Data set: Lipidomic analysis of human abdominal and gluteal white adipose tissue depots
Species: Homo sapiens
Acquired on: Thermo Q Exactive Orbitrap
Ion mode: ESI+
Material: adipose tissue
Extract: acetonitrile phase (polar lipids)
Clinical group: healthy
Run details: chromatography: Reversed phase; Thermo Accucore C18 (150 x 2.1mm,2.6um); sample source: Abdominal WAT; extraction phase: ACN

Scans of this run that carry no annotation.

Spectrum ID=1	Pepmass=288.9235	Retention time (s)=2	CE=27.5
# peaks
90.9773|100
220.9350|11
$$$$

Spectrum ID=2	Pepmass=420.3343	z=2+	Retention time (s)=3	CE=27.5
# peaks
135.1172|100
195.1233|86
89.0604|42
191.1802|40
133.0863|31
164.9205|23
95.0862|22
294.8794|22
90.9773|21
153.1278|21
121.1017|20
151.0971|17
83.0862|16
284.8501|15
107.0862|12
109.1019|11
318.8463|10
80.9487|9
177.1127|9
209.1903|8
69.0707|8
68.3495|8
68.3479|8
360.8935|7
107.0708|7
216.9234|7
345.8673|6
86.2282|6
300.8357|6
253.1322|6
171.1382|6
60.0816|6
517.2603|5
108.7824|5
93.0706|5
59.0499|5
$$$$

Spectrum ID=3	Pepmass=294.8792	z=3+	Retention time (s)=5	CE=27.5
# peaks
164.9209|100
90.9773|13
286.9488|12
244.9019|10
65.9675|10
226.8913|9
277.2166|5
96.9636|5
96.9224|5
158.9644|4
137.0601|3
266.8935|3
80.9486|2
65.9694|2
267.9182|2
193.1594|2
$$$$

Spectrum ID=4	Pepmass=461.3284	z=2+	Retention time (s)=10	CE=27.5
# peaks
133.0863|100
89.0604|96
135.1171|89
66.3476|57
96.9649|28
191.1797|28
107.0862|26
119.0860|24
121.1016|23
80.9486|23
66.3491|21
96.9620|20
66.3455|20
177.1127|20
149.1178|17
87.0449|17
83.0862|17
164.9206|16
222.8799|16
470.2757|14
533.7213|13
90.9771|13
579.2169|13
584.8816|12
673.5024|12
323.0527|12
180.1550|12
627.5888|12
111.8222|12
827.0111|12
439.6036|12
757.1317|12
475.0167|12
249.8982|11
107.0710|11
179.8368|11
$$$$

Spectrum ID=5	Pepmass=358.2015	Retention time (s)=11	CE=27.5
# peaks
164.9209|100
96.9644|84
90.9773|68
80.9484|51
133.0863|39
340.3579|33
221.9384|32
270.0802|30
91.0548|30
318.3074|28
$$$$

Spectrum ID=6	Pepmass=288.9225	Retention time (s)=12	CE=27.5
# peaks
90.9773|100
220.9350|11
$$$$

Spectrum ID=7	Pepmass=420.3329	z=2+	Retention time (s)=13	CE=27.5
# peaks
195.1234|100
135.1172|91
65.6115|54
191.1799|45
89.0604|30
96.9637|29
294.8784|28
95.0861|27
133.0862|27
121.1018|26
153.1280|25
164.9209|24
107.0861|21
109.1016|20
83.0862|19
284.8497|16
318.8461|15
65.6134|14
151.0969|14
90.9773|14
80.9485|13
209.1900|13
149.1329|10
216.9234|10
360.8922|10
171.1381|9
180.8949|9
69.0706|8
352.8375|8
603.8861|6
93.0706|6
97.1017|6
570.5300|6
597.2690|6
266.7982|5
177.1125|5
$$$$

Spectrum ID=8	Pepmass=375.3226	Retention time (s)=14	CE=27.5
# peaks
164.9209|100
306.8529|50
96.9630|34
90.9774|25
222.8795|16
129.0187|15
283.7561|12
187.2065|11
304.0641|11
175.2216|11
190.8175|10
119.9548|10
239.1543|10
339.8605|10
89.9743|9
354.0290|9
223.8194|9
$$$$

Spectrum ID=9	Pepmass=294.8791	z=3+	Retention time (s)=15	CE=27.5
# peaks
164.9209|100
286.9489|12
90.9774|11
96.9225|9
244.9023|9
226.8913|7
158.9644|6
65.9713|6
96.9633|4
277.2171|4
65.9693|3
266.8938|3
137.0600|2
$$$$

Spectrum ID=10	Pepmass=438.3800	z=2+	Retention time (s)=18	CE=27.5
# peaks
133.0864|100
89.0604|86
239.1495|75
66.3106|48
80.9486|22
177.1129|20
96.9651|16
149.1176|15
164.9209|14
96.9625|13
71.0864|12
90.9774|12
216.9234|8
361.7061|8
107.9674|8
566.9365|8
194.7411|8
588.3178|8
76.6415|8
352.8186|7
111.2970|7
78.3865|7
67.8663|7
477.0310|7
164.7204|7
134.5790|7
125.3124|7
$$$$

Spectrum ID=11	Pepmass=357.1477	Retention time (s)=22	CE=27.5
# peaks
90.9773|100
220.9351|80
357.1479|77
164.9209|9
96.9624|7
288.9224|6
280.9915|5
89.0602|4
75.1048|3
124.1122|3
104.9741|3
101.9078|3
237.9682|3
98.9842|3
159.1758|3
102.8686|3
109.1015|3
81.9253|3
$$$$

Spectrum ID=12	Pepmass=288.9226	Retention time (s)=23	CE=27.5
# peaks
90.9773|100
220.9350|12
$$$$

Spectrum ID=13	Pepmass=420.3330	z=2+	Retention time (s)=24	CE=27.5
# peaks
195.1232|100
135.1172|91
65.6138|58
191.1801|47
89.0605|31
95.0861|31
133.0865|27
121.1017|21
294.8790|20
151.0970|19
96.9652|18
109.1018|18
153.1278|17
164.9210|16
107.0861|15
90.9774|14
80.9486|13
60.0817|11
83.0864|10
96.9618|10
249.8990|9
65.6120|8
171.1387|8
284.8508|8
209.1907|8
177.1129|8
149.1330|8
180.8949|7
125.0966|7
69.0707|7
341.8615|6
360.8941|6
137.1329|6
189.3427|5
207.0776|5
68.9363|5
$$$$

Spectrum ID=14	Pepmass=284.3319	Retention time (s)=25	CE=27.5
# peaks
284.3318|100
164.9209|27
96.9629|2
80.9486|2
89.0603|2
69.0706|1
147.9986|1
133.0865|1
244.9021|1
71.0862|1
95.0860|1
262.9062|1
163.1334|1
86.0971|1
178.0512|1
139.0226|1
$$$$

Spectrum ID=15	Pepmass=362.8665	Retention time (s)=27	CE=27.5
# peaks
164.9209|100
90.9773|27
294.8790|26
139.0427|23
286.9492|13
158.9646|12
244.9021|12
129.0184|11
226.8916|8
251.0477|7
96.9646|5
89.0604|5
131.0230|4
130.0221|4
57.0708|4
71.0863|3
96.9225|3
187.0866|2
186.0845|2
251.1694|2
195.1234|2
$$$$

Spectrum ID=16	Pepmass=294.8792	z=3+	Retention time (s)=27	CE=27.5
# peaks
164.9209|100
286.9493|14
96.9223|11
90.9773|10
65.9924|10
244.9018|9
226.8911|6
158.9646|6
277.2171|4
80.9485|3
137.0602|3
96.9650|2
167.1434|2
266.8940|2
$$$$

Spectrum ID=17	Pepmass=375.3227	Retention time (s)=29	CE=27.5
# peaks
164.9210|100
306.8516|49
96.9640|31
90.9774|22
222.8802|17
180.8951|12
284.8390|11
370.9236|10
185.0814|10
330.0371|9
114.0662|9
51.0811|8
$$$$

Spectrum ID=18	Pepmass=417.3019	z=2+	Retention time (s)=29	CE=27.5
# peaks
89.0604|100
133.0862|82
135.1170|64
65.9283|61
96.9641|52
65.9303|47
90.9773|34
177.1128|27
80.9485|24
220.9354|24
191.1793|22
757.3043|22
121.1016|22
357.1489|18
164.9206|15
149.1178|15
239.1491|15
85.0230|14
267.7615|14
203.4523|12
197.4715|12
278.9638|12
249.0981|12
551.8188|11
83.5879|11
124.4082|11
150.0135|11
173.6398|11
197.9106|11
225.3325|11
175.6458|10
$$$$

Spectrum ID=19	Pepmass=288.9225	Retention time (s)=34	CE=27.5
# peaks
90.9773|100
220.9350|10
96.9641|2
$$$$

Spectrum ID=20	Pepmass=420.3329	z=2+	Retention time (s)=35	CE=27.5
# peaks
195.1234|100
135.1173|95
191.1796|37
66.2280|35
294.8791|34
133.0864|30
89.0603|28
121.1016|26
95.0862|25
153.1278|23
151.0971|22
109.1019|20
164.9211|20
96.9635|19
284.8508|14
83.0862|13
360.8935|13
107.0862|12
318.8464|12
80.9486|11
209.1904|10
249.8987|10
300.8346|10
171.1387|9
66.2299|9
69.0708|8
90.9774|8
149.1333|8
93.0707|7
722.1083|7
177.1133|6
709.9038|6
649.1532|6
441.1022|6
97.0655|6
107.9677|6
$$$$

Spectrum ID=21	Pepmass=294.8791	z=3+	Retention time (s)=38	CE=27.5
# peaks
164.9209|100
90.9773|14
286.9491|14
244.9021|12
65.8739|9
96.9223|9
226.8919|7
96.9645|6
158.9646|5
277.2171|5
65.8719|4
80.9486|4
266.8935|3
103.0761|3
137.0602|3
267.9188|2
$$$$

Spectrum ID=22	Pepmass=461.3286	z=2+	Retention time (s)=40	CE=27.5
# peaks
89.0604|100
65.9330|84
135.1173|77
133.0863|77
96.9645|42
121.1016|19
177.1125|19
83.0860|18
119.0860|17
191.1794|16
164.9207|16
540.5440|12
402.5296|12
247.5744|12
602.3544|12
161.7905|12
107.0708|11
365.8339|11
75.5214|11
90.3302|11
740.3773|11
291.2617|11
88.4880|10
248.0626|10
179.1367|10
242.9931|10
222.8791|10
66.9989|9
66.4558|9
115.0569|9
$$$$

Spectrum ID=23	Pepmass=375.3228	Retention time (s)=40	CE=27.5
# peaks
164.9209|100
96.9638|55
306.8521|46
129.0186|28
222.8797|21
90.9772|19
180.8952|16
224.9594|11
111.0025|11
68.0761|10
193.8538|10
322.1834|9
59.0521|9
67.0917|9
179.2275|9
53.9377|8
$$$$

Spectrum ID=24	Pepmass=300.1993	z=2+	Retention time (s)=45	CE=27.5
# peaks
193.1389|100
102.0919|81
216.1234|66
123.1172|65
202.1077|36
302.1967|30
143.0944|25
250.1548|23
159.0655|22
300.1992|20
81.0706|15
416.2287|14
62.0609|14
193.6406|11
85.0655|8
324.2173|8
57.0708|7
345.2390|7
58.0660|7
459.2710|6
84.0814|6
99.0446|6
184.1336|5
176.0921|5
115.0394|5
140.1436|5
206.1467|5
245.1499|5
234.1779|4
250.6564|4
217.1269|3
424.3066|3
128.1074|3
67.0550|3
441.3332|3
165.1074|3
$$$$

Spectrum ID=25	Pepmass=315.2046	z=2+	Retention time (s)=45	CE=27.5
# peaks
102.0919|100
123.1172|38
193.1389|27
446.2394|25
315.2042|16
265.1600|16
246.1340|14
62.0609|13
202.1078|11
81.0706|11
80.9486|10
346.1502|7
215.1524|6
302.1967|6
145.0499|5
143.0943|4
128.1074|4
84.0815|3
447.2430|3
193.6407|3
57.0708|3
184.1700|3
82.9456|3
85.0654|3
215.1156|3
265.6617|3
164.6098|2
489.2820|2
189.0761|2
103.0952|2
58.0660|2
245.1429|2
$$$$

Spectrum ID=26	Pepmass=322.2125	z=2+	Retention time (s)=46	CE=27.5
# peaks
215.1520|100
102.0919|80
123.1173|77
216.1235|41
272.1678|34
322.2126|32
165.1075|28
246.1341|26
260.1499|26
193.1389|25
460.2549|20
346.2231|19
81.0706|18
159.0655|17
202.1077|16
62.0609|15
215.6539|13
146.1179|13
143.0944|12
302.1968|11
164.6099|11
389.2656|10
184.1336|10
503.2971|9
85.0654|9
57.0708|8
115.0395|8
250.1548|7
289.1764|6
84.0815|6
368.2439|6
234.1782|5
228.1598|5
145.0500|5
220.1185|5
272.6693|5
$$$$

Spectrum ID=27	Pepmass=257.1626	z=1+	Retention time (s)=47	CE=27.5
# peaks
257.1630|100
96.9634|2
$$$$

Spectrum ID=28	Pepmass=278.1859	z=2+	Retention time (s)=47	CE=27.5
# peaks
171.1258|100
258.1706|47
123.1173|46
58.0660|46
216.1235|43
202.1079|23
159.0655|20
278.1864|17
140.1437|16
171.6275|11
81.0705|10
99.0447|8
65.9828|7
212.1650|7
84.0816|6
115.0395|6
184.1336|6
380.2798|5
301.2127|5
397.3064|5
416.2287|4
259.1734|4
324.2173|4
176.0920|3
96.9633|3
65.9845|3
102.0919|2
242.1392|2
124.1205|2
$$$$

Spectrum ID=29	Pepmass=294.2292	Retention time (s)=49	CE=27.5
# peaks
235.1810|100
86.0972|91
60.0565|84
96.9636|7
90.9774|7
202.1080|3
102.0919|3
123.1171|2
$$$$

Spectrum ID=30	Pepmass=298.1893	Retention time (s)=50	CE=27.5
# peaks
257.1631|100
$$$$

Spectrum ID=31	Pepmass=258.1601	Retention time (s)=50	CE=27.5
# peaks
65.8780|100
96.9629|38
$$$$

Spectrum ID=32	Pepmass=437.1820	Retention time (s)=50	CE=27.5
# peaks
257.1630|100
203.0085|33
96.9225|13
232.9088|6
164.9211|4
106.9512|4
135.0034|4
96.9641|3
263.0666|3
$$$$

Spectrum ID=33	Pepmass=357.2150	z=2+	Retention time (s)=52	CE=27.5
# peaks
216.1235|100
250.1548|69
143.0945|46
123.1173|45
202.1078|34
159.0656|25
184.1336|18
416.2288|17
250.6566|11
81.0707|9
220.9350|9
176.0922|9
90.9773|8
115.0394|7
99.0447|7
324.2172|7
66.3105|7
357.2099|6
84.0816|5
140.1436|5
341.2442|4
459.2718|4
242.1394|4
217.1272|4
245.1503|4
143.5961|3
96.9639|3
102.0920|3
156.1023|3
58.0660|3
291.1942|3
417.2324|3
95.0861|2
263.1624|2
184.6350|2
144.0658|2
$$$$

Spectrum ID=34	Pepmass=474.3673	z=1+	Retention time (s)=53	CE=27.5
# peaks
240.1939|100
257.1630|14
260.1498|6
135.0031|5
240.1732|2
123.1174|2
87.0448|2
96.9651|2
$$$$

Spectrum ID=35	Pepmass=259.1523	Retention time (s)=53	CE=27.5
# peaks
259.1524|100
129.0187|20
96.9646|2
122.9250|1
57.0707|1
189.0763|1
58.0660|1
102.0920|1
95.0863|1
224.1369|1
185.0811|1
81.0705|1
111.0812|1
$$$$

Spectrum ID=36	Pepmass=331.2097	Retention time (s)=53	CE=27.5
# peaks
331.2097|100
86.0972|1
164.9213|1
$$$$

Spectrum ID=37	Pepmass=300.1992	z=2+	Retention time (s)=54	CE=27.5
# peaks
193.1390|100
102.0919|69
123.1173|64
216.1235|60
202.1078|35
143.0944|32
302.1969|27
250.1548|23
156.1387|22
300.1993|18
159.0656|18
62.0609|15
200.1649|14
81.0707|13
416.2290|13
133.0863|11
89.0604|10
57.0708|10
85.0655|9
324.2173|9
459.2711|8
193.6407|8
245.1500|8
99.0447|7
345.2381|6
184.1336|6
164.9209|6
176.0922|5
115.0394|5
234.1779|5
84.0815|5
160.1336|5
66.3511|5
58.0660|5
143.1066|4
250.6568|4
$$$$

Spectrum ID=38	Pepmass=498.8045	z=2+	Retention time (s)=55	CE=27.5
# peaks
216.1235|100
123.1173|40
391.7444|32
284.6838|32
202.1078|28
485.2869|16
699.4073|15
219.1749|14
291.1941|14
284.1863|13
159.0655|11
498.8047|9
84.0815|9
226.9519|8
184.1336|7
298.2025|7
285.1832|7
81.0706|7
392.2453|6
158.9644|6
217.1268|6
250.1548|5
164.9209|5
176.0921|5
115.0394|5
367.2596|4
294.8793|4
102.0919|4
700.4123|4
242.1391|4
235.1809|4
297.6917|3
416.2295|3
166.1595|3
245.1502|3
90.9772|3
$$$$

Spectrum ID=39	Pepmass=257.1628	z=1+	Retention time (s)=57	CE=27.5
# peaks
257.1630|100
96.9631|4
102.0920|4
123.1174|2
172.9565|2
117.9338|2
124.9149|2
148.9951|2
209.9585|1
185.0616|1
96.9659|1
100.0402|1
159.0825|1
$$$$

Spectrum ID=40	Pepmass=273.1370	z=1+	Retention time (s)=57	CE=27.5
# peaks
90.9773|100
58.0660|91
123.1173|25
96.9653|22
124.1203|21
59.0694|21
$$$$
